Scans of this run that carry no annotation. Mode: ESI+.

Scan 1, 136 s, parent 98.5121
Vs, > 70 %: m/z 56.965
S, 30–70 %: m/z 55.935, 72.937
M, 10–30 %: m/z 57.935
W, ≤ 10 %: m/z 90.948, 93.985, 95.968

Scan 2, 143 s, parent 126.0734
Vs, > 70 %: m/z 56.965
S, 30–70 %: m/z 84.960
M, 10–30 %: m/z 71.952, 102.970, 120.981
W, ≤ 10 %: m/z 93.037

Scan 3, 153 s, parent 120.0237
Vs, > 70 %: m/z 97.008
S, 30–70 %: m/z 120.024
M, 10–30 %: m/z 56.965
W, ≤ 10 %: m/z 52.969, 55.054, 91.054

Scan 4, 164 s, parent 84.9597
Vs, > 70 %: m/z 56.965
M, 10–30 %: m/z 71.952, 84.960
W, ≤ 10 %: m/z 53.003, 77.905

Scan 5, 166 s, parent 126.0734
Vs, > 70 %: m/z 56.965
S, 30–70 %: m/z 84.960
M, 10–30 %: m/z 71.952, 102.970, 120.981
W, ≤ 10 %: m/z 93.037

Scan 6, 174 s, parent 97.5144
Vs, > 70 %: m/z 55.935, 56.965
S, 30–70 %: m/z 72.937
M, 10–30 %: m/z 90.947
W, ≤ 10 %: m/z 56.943, 68.943, 71.940, 96.009

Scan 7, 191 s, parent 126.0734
Vs, > 70 %: m/z 56.965, 84.960
M, 10–30 %: m/z 71.952, 102.970, 120.981
W, ≤ 10 %: m/z 93.037

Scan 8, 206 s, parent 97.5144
Vs, > 70 %: m/z 56.965
S, 30–70 %: m/z 55.935, 72.937
M, 10–30 %: m/z 90.948
W, ≤ 10 %: m/z 56.943

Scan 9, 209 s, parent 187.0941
Vs, > 70 %: m/z 55.935
S, 30–70 %: m/z 56.965, 72.937, 187.095
M, 10–30 %: m/z 56.943, 57.070, 90.948
W, ≤ 10 %: m/z 53.003, 55.055, 59.931, 71.929, 73.992, 88.022, 105.935, 108.958, 118.968, 123.945, 125.961, 128.951, 146.961, 163.940, 168.885, 181.951

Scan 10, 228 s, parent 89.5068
Vs, > 70 %: m/z 56.965
M, 10–30 %: m/z 55.935, 72.937
W, ≤ 10 %: m/z 58.022

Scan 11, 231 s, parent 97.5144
Vs, > 70 %: m/z 56.965
S, 30–70 %: m/z 55.935, 72.937
M, 10–30 %: m/z 90.948
W, ≤ 10 %: m/z 53.939, 54.938, 56.942, 71.036

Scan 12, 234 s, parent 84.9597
Vs, > 70 %: m/z 56.965
M, 10–30 %: m/z 71.952, 84.960
W, ≤ 10 %: m/z 53.003

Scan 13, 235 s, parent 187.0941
Vs, > 70 %: m/z 55.935
S, 30–70 %: m/z 56.965, 57.070, 72.937, 187.094
M, 10–30 %: m/z 56.943, 90.948, 163.940
W, ≤ 10 %: m/z 50.016, 51.023, 53.003, 55.054, 56.935, 59.930, 71.929, 73.992, 108.959, 113.964, 123.945, 128.951, 181.951

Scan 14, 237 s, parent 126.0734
Vs, > 70 %: m/z 56.965, 84.960
M, 10–30 %: m/z 71.952, 93.037, 102.970
W, ≤ 10 %: m/z 120.981

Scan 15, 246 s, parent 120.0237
Vs, > 70 %: m/z 97.008
S, 30–70 %: m/z 56.965, 120.024
W, ≤ 10 %: m/z 78.997, 95.050, 97.949

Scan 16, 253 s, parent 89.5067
Vs, > 70 %: m/z 56.965
M, 10–30 %: m/z 55.935, 72.937
W, ≤ 10 %: m/z 67.002, 72.081

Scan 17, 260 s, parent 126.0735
Vs, > 70 %: m/z 56.965, 84.960
M, 10–30 %: m/z 71.952, 93.037, 102.970, 120.981
W, ≤ 10 %: m/z 75.026, 99.044

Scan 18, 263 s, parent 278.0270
Vs, > 70 %: m/z 56.965
S, 30–70 %: m/z 231.995, 250.006
M, 10–30 %: m/z 236.071
W, ≤ 10 %: m/z 52.918, 55.935, 73.992, 121.843, 129.993, 166.101, 208.990, 273.021

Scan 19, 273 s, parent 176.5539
Vs, > 70 %: m/z 56.965
S, 30–70 %: m/z 55.935, 57.070
M, 10–30 %: m/z 97.008, 125.003
W, ≤ 10 %: m/z 50.016, 51.023, 53.003, 58.074, 71.929, 72.937, 73.991, 84.960, 95.049, 128.951, 146.961

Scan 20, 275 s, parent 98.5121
Vs, > 70 %: m/z 56.965
S, 30–70 %: m/z 55.935
M, 10–30 %: m/z 72.937
W, ≤ 10 %: m/z 73.056, 90.948

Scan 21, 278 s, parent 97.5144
Vs, > 70 %: m/z 56.965
S, 30–70 %: m/z 55.935
M, 10–30 %: m/z 72.937, 90.948

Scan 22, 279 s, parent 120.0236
Vs, > 70 %: m/z 97.008
S, 30–70 %: m/z 120.024
M, 10–30 %: m/z 56.965
W, ≤ 10 %: m/z 50.015, 54.993, 63.910, 74.984, 91.054, 93.037

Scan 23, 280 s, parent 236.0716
Vs, > 70 %: m/z 56.965
S, 30–70 %: m/z 55.935
M, 10–30 %: m/z 73.991, 213.922, 231.995, 236.072
W, ≤ 10 %: m/z 66.915, 72.937, 92.922, 231.009

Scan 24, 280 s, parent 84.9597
Vs, > 70 %: m/z 56.965
M, 10–30 %: m/z 71.952, 84.960
W, ≤ 10 %: m/z 53.003

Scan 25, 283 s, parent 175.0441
Vs, > 70 %: m/z 56.965, 97.008
S, 30–70 %: m/z 125.003
M, 10–30 %: m/z 55.935, 57.070, 106.992
W, ≤ 10 %: m/z 53.939, 77.914, 84.961

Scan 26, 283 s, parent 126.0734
Vs, > 70 %: m/z 56.965, 84.960
M, 10–30 %: m/z 71.952, 93.037, 102.970, 120.981

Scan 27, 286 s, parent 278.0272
Vs, > 70 %: m/z 56.965
S, 30–70 %: m/z 250.005
M, 10–30 %: m/z 231.995, 236.072
W, ≤ 10 %: m/z 55.935, 65.983, 73.991, 97.106, 247.739

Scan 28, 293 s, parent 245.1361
Vs, > 70 %: m/z 245.136
M, 10–30 %: m/z 56.965, 85.028, 91.925
W, ≤ 10 %: m/z 53.911, 54.991

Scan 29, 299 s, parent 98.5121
Vs, > 70 %: m/z 56.965
S, 30–70 %: m/z 55.935
M, 10–30 %: m/z 72.937
W, ≤ 10 %: m/z 57.935

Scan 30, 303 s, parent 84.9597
Vs, > 70 %: m/z 56.965
M, 10–30 %: m/z 71.952, 84.960
W, ≤ 10 %: m/z 64.955, 68.048

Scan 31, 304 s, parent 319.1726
Vs, > 70 %: m/z 319.173
M, 10–30 %: m/z 56.965
W, ≤ 10 %: m/z 73.003, 109.983, 163.868, 216.237, 250.005, 255.012

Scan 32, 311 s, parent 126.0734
Vs, > 70 %: m/z 56.965, 84.960
M, 10–30 %: m/z 71.952, 93.037, 102.970, 120.981
W, ≤ 10 %: m/z 75.026, 126.073

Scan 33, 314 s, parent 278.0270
Vs, > 70 %: m/z 56.965
S, 30–70 %: m/z 250.006
M, 10–30 %: m/z 231.995, 236.072
W, ≤ 10 %: m/z 55.935, 65.055, 73.992, 237.957, 255.013, 273.021

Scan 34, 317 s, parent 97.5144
Vs, > 70 %: m/z 56.965
M, 10–30 %: m/z 55.935, 72.937
W, ≤ 10 %: m/z 90.948

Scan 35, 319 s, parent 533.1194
Vs, > 70 %: m/z 465.132
S, 30–70 %: m/z 533.121
M, 10–30 %: m/z 62.982
W, ≤ 10 %: m/z 61.974, 118.971, 122.888, 201.817, 279.218, 396.864, 483.670

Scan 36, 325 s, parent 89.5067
Vs, > 70 %: m/z 56.965
M, 10–30 %: m/z 55.935, 72.937

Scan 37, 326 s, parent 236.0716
Vs, > 70 %: m/z 56.965
M, 10–30 %: m/z 55.935, 213.922, 231.995
W, ≤ 10 %: m/z 72.937, 73.991, 90.984, 124.951, 144.011, 236.070

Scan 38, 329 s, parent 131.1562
Vs, > 70 %: m/z 57.070
M, 10–30 %: m/z 53.003

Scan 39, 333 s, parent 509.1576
Vs, > 70 %: m/z 509.158
M, 10–30 %: m/z 62.982, 91.924
W, ≤ 10 %: m/z 74.042, 77.969, 233.840, 410.664

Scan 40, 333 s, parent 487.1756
Vs, > 70 %: m/z 487.176
M, 10–30 %: m/z 429.169
W, ≤ 10 %: m/z 62.982, 172.803, 202.029, 257.955, 452.239

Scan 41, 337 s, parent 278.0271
Vs, > 70 %: m/z 56.965
S, 30–70 %: m/z 231.995, 250.005
M, 10–30 %: m/z 236.071
W, ≤ 10 %: m/z 55.935, 73.991, 84.024, 213.985, 244.900, 255.010

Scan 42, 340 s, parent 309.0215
Vs, > 70 %: m/z 56.965, 199.028
S, 30–70 %: m/z 262.989, 281.001
M, 10–30 %: m/z 181.017, 184.004, 201.043, 217.039, 286.007, 304.017
W, ≤ 10 %: m/z 178.887, 183.033, 200.032, 244.979, 282.003, 299.011

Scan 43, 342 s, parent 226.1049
Vs, > 70 %: m/z 226.105
S, 30–70 %: m/z 56.965, 90.977
M, 10–30 %: m/z 55.055
W, ≤ 10 %: m/z 55.935, 56.932, 166.031, 171.026, 199.028

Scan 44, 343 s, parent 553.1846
Vs, > 70 %: m/z 553.186
M, 10–30 %: m/z 62.982, 103.984, 118.972
W, ≤ 10 %: m/z 61.974, 77.969, 107.008, 144.976, 164.191, 187.013, 250.056

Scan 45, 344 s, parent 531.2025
Vs, > 70 %: m/z 531.203
M, 10–30 %: m/z 62.982, 91.922, 103.039
W, ≤ 10 %: m/z 59.022, 67.891, 91.928, 386.906, 473.197

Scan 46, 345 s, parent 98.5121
Vs, > 70 %: m/z 56.965
M, 10–30 %: m/z 55.935, 91.925
W, ≤ 10 %: m/z 72.937, 90.948

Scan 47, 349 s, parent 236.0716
Vs, > 70 %: m/z 56.965
S, 30–70 %: m/z 231.995
M, 10–30 %: m/z 55.935, 236.072
W, ≤ 10 %: m/z 73.992, 130.030, 162.106, 213.923

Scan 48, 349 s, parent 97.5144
Vs, > 70 %: m/z 56.965
M, 10–30 %: m/z 55.935, 72.937
W, ≤ 10 %: m/z 90.948

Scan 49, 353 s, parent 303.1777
Vs, > 70 %: m/z 303.178
M, 10–30 %: m/z 56.965
W, ≤ 10 %: m/z 55.935, 81.070, 84.960, 89.119, 90.977, 203.105, 214.780, 282.749

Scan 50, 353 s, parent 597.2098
Vs, > 70 %: m/z 597.210
M, 10–30 %: m/z 62.982, 118.972
W, ≤ 10 %: m/z 57.894, 61.974, 77.969, 103.985, 107.007, 162.998, 222.102, 243.142, 267.020

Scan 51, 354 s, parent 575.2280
Vs, > 70 %: m/z 575.229
M, 10–30 %: m/z 62.982
W, ≤ 10 %: m/z 63.911, 63.914, 69.071, 77.969, 103.039, 118.972, 140.929, 204.812, 220.154, 238.953, 373.703, 571.753

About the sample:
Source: Homo sapiens
Instrument: Q Exactive
This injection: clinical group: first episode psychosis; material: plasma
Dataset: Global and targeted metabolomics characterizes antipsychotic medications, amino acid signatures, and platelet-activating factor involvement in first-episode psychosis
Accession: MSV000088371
